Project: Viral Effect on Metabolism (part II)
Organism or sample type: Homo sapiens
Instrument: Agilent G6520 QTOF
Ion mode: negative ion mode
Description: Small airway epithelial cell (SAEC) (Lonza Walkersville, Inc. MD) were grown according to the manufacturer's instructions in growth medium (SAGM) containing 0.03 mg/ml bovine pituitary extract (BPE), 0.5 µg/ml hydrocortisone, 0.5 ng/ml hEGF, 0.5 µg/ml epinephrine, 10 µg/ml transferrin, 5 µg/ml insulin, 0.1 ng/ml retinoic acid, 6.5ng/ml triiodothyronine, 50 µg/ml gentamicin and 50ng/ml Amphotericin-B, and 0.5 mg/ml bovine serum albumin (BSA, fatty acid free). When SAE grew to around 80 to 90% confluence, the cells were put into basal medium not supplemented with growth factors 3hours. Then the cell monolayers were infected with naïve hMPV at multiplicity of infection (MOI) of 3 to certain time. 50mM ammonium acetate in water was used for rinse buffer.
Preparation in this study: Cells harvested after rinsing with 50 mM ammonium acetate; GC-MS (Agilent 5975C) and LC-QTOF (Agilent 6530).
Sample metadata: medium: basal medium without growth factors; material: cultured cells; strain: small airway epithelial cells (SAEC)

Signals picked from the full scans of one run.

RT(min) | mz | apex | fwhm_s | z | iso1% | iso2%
31.61 | 210.923 | 1.2e3 | 15 | - | - | -
31.63 | 263.040 | 2.4e3 | 10 | - | - | -
31.63 | 195.037 | 1.4e3 | 5 | - | - | -
31.64 | 480.969 | 1.4e3 | 210 | - | - | -
31.64 | 418.248 | 1.2e3 | 34 | - | - | -
31.66 | 188.940 | 1.4e3 | 74 | - | - | -
31.66 | 383.121 | 1.4e3 | 52 | - | - | -
31.66 | 361.191 | 1.2e3 | 102 | - | - | -
31.68 | 276.050 | 1.2e3 | 30 | - | - | -
31.69 | 271.025 | 2.7e3 | 202 | - | - | -
31.71 | 434.291 | 1.4e3 | 17 | - | - | -
31.73 | 248.051 | 1.9e3 | 7 | - | - | -
31.73 | 156.951 | 1.7e3 | 33 | - | - | -
31.74 | 237.090 | 1.9e3 | 14 | - | - | -
31.76 | 119.137 | 1.3e3 | 11 | - | - | -
31.79 | 286.913 | 1.4e3 | 43 | - | - | -
31.79 | 235.046 | 1.2e3 | 33 | - | - | -
31.81 | 235.042 | 1.2e3 | 9 | - | - | -
31.83 | 196.994 | 1.6e3 | 7 | - | - | -
31.86 | 269.249 | 1.2e3 | 11 | - | - | -
31.88 | 263.101 | 1.5e3 | 54 | - | - | -
31.88 | 390.250 | 1.2e3 | 86 | - | - | -
31.88 | 257.045 | 1.2e3 | 41 | - | - | -
31.89 | 237.091 | 1.6e3 | 6 | - | - | -
31.96 | 196.996 | 2.0e3 | 76 | - | - | -
31.96 | 388.132 | 1.4e3 | 30 | - | - | -
31.98 | 156.953 | 1.9e3 | 24 | - | - | -
31.98 | 176.984 | 1.3e3 | 34 | - | - | -
32.04 | 156.950 | 1.5e3 | 17 | - | - | -
32.04 | 210.923 | 1.4e3 | 13 | - | - | -
32.04 | 365.257 | 1.3e3 | 53 | - | - | -
32.09 | 230.991 | 3.4e3 | 132 | - | - | -
32.09 | 262.074 | 2.2e3 | 32 | - | - | -
32.09 | 473.285 | 1.2e3 | 48 | - | - | -
32.11 | 459.309 | 1.2e3 | 42 | - | - | -
32.11 | 119.137 | 1.2e3 | 13 | - | - | -
32.18 | 291.099 | 1.6e3 | 14 | - | - | -
32.19 | 327.016 | 2.4e3 | 182 | - | - | -
32.19 | 383.119 | 1.4e3 | 74 | - | - | -
32.19 | 116.998 | 1.3e3 | 9 | - | - | -
32.19 | 195.037 | 1.2e3 | 9 | - | - | -
32.23 | 352.037 | 2.0e3 | 194 | - | - | -
32.23 | 195.041 | 1.2e3 | 12 | - | - | -
32.26 | 261.058 | 2.2e3 | 171 | - | - | -
32.28 | 188.939 | 1.5e3 | 50 | - | - | -
32.33 | 248.055 | 1.8e3 | 35 | - | - | -
32.33 | 156.949 | 1.4e3 | 9 | - | - | -
32.34 | 969.003 | 1.2e3 | 29 | - | - | -
32.34 | 266.151 | 1.2e3 | 52 | - | - | -
32.36 | 263.042 | 2.6e3 | 66 | - | - | -
32.36 | 423.098 | 1.3e3 | 72 | - | - | -
32.38 | 237.091 | 1.8e3 | 127 | - | - | -
32.38 | 304.170 | 1.2e3 | 63 | - | - | -
32.39 | 194.986 | 1.4e3 | 20 | - | - | -
32.41 | 344.998 | 1.7e3 | 26 | - | - | -
32.41 | 263.098 | 1.2e3 | 5 | - | - | -
32.41 | 418.248 | 1.2e3 | 21 | - | - | -
32.44 | 316.063 | 1.3e3 | 105 | - | - | -
32.49 | 263.045 | 2.3e3 | 15 | - | - | -
32.49 | 156.953 | 1.5e3 | 57 | - | - | -
32.49 | 263.104 | 1.4e3 | 8 | - | - | -
32.49 | 377.187 | 1.3e3 | 55 | - | - | -
32.51 | 366.053 | 1.6e3 | 77 | - | - | -
32.51 | 261.125 | 1.2e3 | 65 | - | - | -
32.53 | 461.290 | 1.6e3 | 31 | - | - | -
32.54 | 248.052 | 2.3e3 | 21 | - | - | -
32.54 | 383.123 | 1.2e3 | 16 | - | - | -
32.56 | 344.997 | 1.2e3 | 11 | - | - | -
32.58 | 366.053 | 1.7e3 | 98 | - | - | -
32.68 | 312.987 | 1.7e3 | 76 | - | - | -
32.68 | 372.112 | 1.3e3 | 26 | - | - | -
32.69 | 365.260 | 1.4e3 | 10 | - | - | -
32.71 | 287.098 | 1.4e3 | 8 | - | - | -
32.71 | 263.102 | 1.3e3 | 8 | - | - | -
32.73 | 204.913 | 1.3e3 | 140 | - | - | -
32.74 | 195.036 | 1.2e3 | 12 | - | - | -
32.76 | 334.143 | 1.7e3 | 76 | - | - | -
32.79 | 194.057 | 1.8e3 | 50 | - | - | -
32.79 | 418.248 | 1.2e3 | 40 | - | - | -
32.83 | 183.008 | 1.6e3 | 178 | - | - | -
32.84 | 344.988 | 1.7e3 | 8 | - | - | -
32.84 | 257.048 | 1.5e3 | 64 | - | - | -
32.86 | 194.984 | 1.4e3 | 31 | - | - | -
32.86 | 235.045 | 1.3e3 | 36 | - | - | -
32.88 | 369.101 | 1.3e3 | 42 | - | - | -
32.89 | 276.049 | 1.6e3 | 98 | - | - | -
32.89 | 434.280 | 1.3e3 | 6 | - | - | -
32.91 | 262.074 | 1.9e3 | 114 | - | - | -
32.91 | 289.074 | 1.2e3 | 9 | - | - | -
32.91 | 210.922 | 1.2e3 | 66 | - | - | -
32.93 | 291.101 | 2.0e3 | 153 | - | - | -
32.93 | 235.049 | 1.3e3 | 12 | - | - | -
32.96 | 263.102 | 1.4e3 | 10 | - | - | -
32.98 | 365.264 | 1.3e3 | 10 | - | - | -
32.99 | 248.054 | 1.8e3 | 32 | - | - | -
32.99 | 372.110 | 1.2e3 | 48 | - | - | -
33.01 | 235.044 | 1.3e3 | 30 | - | - | -
33.03 | 165.022 | 1.8e3 | 110 | - | - | -
33.03 | 119.137 | 1.2e3 | 21 | - | - | -
33.04 | 307.014 | 2.2e3 | 102 | - | - | -
